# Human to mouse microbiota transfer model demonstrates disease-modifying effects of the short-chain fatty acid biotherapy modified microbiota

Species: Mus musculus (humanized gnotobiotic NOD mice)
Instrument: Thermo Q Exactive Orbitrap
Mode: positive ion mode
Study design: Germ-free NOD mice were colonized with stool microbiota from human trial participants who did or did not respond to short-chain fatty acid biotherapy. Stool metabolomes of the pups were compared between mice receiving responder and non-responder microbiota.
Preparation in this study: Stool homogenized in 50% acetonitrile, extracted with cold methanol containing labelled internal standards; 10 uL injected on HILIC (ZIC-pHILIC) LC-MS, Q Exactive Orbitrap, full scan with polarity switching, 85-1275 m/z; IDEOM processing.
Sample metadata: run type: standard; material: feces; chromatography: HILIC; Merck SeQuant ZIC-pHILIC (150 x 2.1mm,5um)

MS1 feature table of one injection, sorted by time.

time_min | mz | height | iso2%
25.26 | 88.0757 | 1.8e5 | -
25.28 | 212.1765 | 1.3e5 | -
25.38 | 212.0194 | 1.1e5 | -
25.44 | 212.0508 | 1.2e5 | -
25.51 | 212.0153 | 1.5e5 | -
25.62 | 212.1762 | 1.4e5 | -
25.70 | 212.1289 | 5.2e5 | -
25.74 | 212.1349 | 3.0e5 | -
25.75 | 212.1122 | 5.1e5 | -
25.75 | 321.9396 | 1.7e5 | -
25.82 | 212.0572 | 5.6e5 | -
25.82 | 212.1397 | 1.2e5 | -
25.88 | 212.0679 | 3.7e5 | -
25.93 | 102.0340 | 2.1e5 | -
25.93 | 111.0392 | 2.1e5 | -
25.93 | 90.5260 | 1.5e5 | -
25.95 | 170.9259 | 2.4e5 | -
25.95 | 259.9396 | 1.7e5 | -
25.95 | 240.8943 | 1.1e5 | -
25.98 | 380.8348 | 9.0e4 | -
26.03 | 212.1808 | 1.1e5 | -
26.05 | 154.9482 | 1.0e5 | -
26.11 | 87.0999 | 5.0e5 | -
26.18 | 212.1351 | 2.2e5 | -
26.22 | 212.1284 | 4.5e5 | -
26.22 | 212.0680 | 3.2e5 | -
26.22 | 212.0099 | 1.0e5 | -
26.22 | 212.1718 | 9.3e4 | -
26.26 | 87.0999 | 7.3e5 | -
26.26 | 534.7590 | 1.0e5 | -
26.27 | 88.0756 | 1.8e5 | -
26.31 | 125.9865 | 1.2e5 | -
26.32 | 101.9844 | 1.5e5 | -
26.32 | 215.9498 | 1.4e5 | -
26.43 | 296.8524 | 9.3e4 | -
26.45 | 86.1041 | 9.5e4 | -
26.47 | 303.9291 | 1.8e5 | -
26.47 | 307.2126 | 1.1e5 | -
26.47 | 86.1012 | 9.8e4 | -
26.52 | 212.0609 | 4.6e5 | -
26.52 | 446.8065 | 9.3e4 | -
26.53 | 130.9331 | 6.6e5 | -
26.53 | 116.0021 | 4.8e5 | -
26.53 | 222.8846 | 9.8e4 | -
26.55 | 212.0147 | 1.3e5 | -
26.60 | 220.9200 | 1.1e5 | -
26.60 | 87.0937 | 9.9e4 | -
26.63 | 277.9502 | 1.1e5 | -
26.66 | 281.9216 | 2.3e5 | -
26.66 | 280.8872 | 1.9e5 | -
26.66 | 122.0065 | 1.3e5 | -
26.69 | 428.7960 | 1.6e5 | -
26.73 | 86.0872 | 1.4e5 | -
26.73 | 320.8798 | 1.1e5 | -
26.74 | 252.0480 | 2.1e5 | -
26.74 | 362.8237 | 1.7e5 | -
26.74 | 86.1057 | 1.2e5 | -
26.74 | 374.8580 | 1.1e5 | -
26.78 | 251.0549 | 1.4e5 | -
26.78 | 204.9014 | 1.3e5 | -
26.79 | 212.1753 | 1.4e5 | -
26.79 | 86.0910 | 1.0e5 | -
26.84 | 88.0756 | 1.8e5 | -
26.87 | 100.0245 | 1.3e5 | -
26.87 | 512.7752 | 9.2e4 | -
26.89 | 212.0146 | 1.4e5 | -
26.89 | 324.8771 | 1.2e5 | -
26.90 | 236.8977 | 5.2e5 | -
26.90 | 297.1843 | 2.1e5 | -
26.90 | 401.8271 | 9.5e4 | -
26.90 | 87.0936 | 9.3e4 | -
26.92 | 86.1020 | 9.4e4 | -
26.94 | 117.9814 | 1.2e5 | -
26.94 | 86.0910 | 1.1e5 | -
26.94 | 381.8305 | 9.9e4 | -
26.95 | 86.1016 | 1.5e5 | -
26.95 | 346.8590 | 1.4e5 | -
26.95 | 212.0191 | 1.0e5 | -
26.97 | 212.1344 | 3.0e5 | -
26.97 | 384.8382 | 1.0e5 | -
26.98 | 434.8132 | 2.4e5 | -
26.98 | 212.0105 | 1.0e5 | -
27.00 | 260.9125 | 1.2e5 | -
27.00 | 120.9725 | 9.7e4 | -
27.05 | 159.0082 | 3.0e5 | -
27.05 | 220.8878 | 1.2e5 | -
27.05 | 143.0305 | 9.3e4 | -
27.06 | 193.0952 | 5.7e5 | -
27.06 | 209.0693 | 2.1e5 | -
27.06 | 261.1215 | 1.9e5 | -
27.08 | 208.9915 | 6.1e5 | -
27.08 | 139.0505 | 5.3e5 | -
27.08 | 299.1622 | 5.0e5 | -
27.08 | 310.0758 | 2.7e5 | -
27.08 | 332.1861 | 1.3e5 | -
27.08 | 204.0357 | 1.2e5 | -
27.08 | 224.9653 | 1.1e5 | -
27.10 | 182.0241 | 2.9e5 | -
27.10 | 471.3541 | 1.4e5 | -
27.10 | 264.1595 | 1.2e5 | -
